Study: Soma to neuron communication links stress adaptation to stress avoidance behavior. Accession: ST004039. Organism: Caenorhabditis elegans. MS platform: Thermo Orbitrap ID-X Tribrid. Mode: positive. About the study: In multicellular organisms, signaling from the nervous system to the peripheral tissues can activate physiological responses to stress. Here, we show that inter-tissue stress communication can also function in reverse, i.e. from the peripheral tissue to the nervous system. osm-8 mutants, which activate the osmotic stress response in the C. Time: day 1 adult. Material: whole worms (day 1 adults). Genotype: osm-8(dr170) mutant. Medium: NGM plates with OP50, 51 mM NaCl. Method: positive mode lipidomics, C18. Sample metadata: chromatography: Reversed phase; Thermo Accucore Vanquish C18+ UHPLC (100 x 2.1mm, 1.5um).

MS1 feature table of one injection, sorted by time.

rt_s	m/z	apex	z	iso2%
567	281.1748	1.3e5	-	-
567	652.4935	1.2e5	-	-
567	273.1332	9.9e4	-	-
568	816.6118	1.8e5	1	-
570	807.5333	2.7e5	-	-
570	923.6830	2.2e5	-	-
570	422.7617	1.2e5	-	-
571	817.5586	6.8e5	2	-
571	829.0532	2.9e5	-	-
571	893.6729	2.8e5	1	-
571	910.5535	2.0e5	1	-
571	427.4142	1.9e5	-	-
571	907.6886	1.4e5	1	-
571	923.5109	1.1e5	-	-
573	806.6075	8.6e5	1	-
573	844.5250	3.5e5	1	20
573	1220.3407	3.3e5	2	-
573	806.5049	3.2e5	1	-
573	779.5369	2.2e5	-	-
573	806.6468	1.9e5	-	-
573	814.6052	1.6e5	-	-
573	1231.3317	1.5e5	2	-
573	826.0430	1.3e5	-	-
573	904.5377	1.1e5	-	-
573	262.1648	1.1e5	-	-
574	688.4908	5.6e5	1	-
574	650.4756	1.8e5	-	-
574	924.6883	1.2e5	-	-
578	512.4671	4.8e5	1	-
579	840.6221	6.3e5	1	-
579	703.5747	5.8e5	1	15
582	766.5353	6.4e5	1	-
582	764.5423	4.9e5	1	-
582	787.6187	4.8e5	1	-
582	738.5066	3.8e5	1	-
582	785.6027	3.7e5	1	-
582	758.5808	3.4e5	-	-
582	1486.1070	2.9e5	1	59
584	368.3885	8.4e5	1	-
584	816.5506	8.0e5	-	-
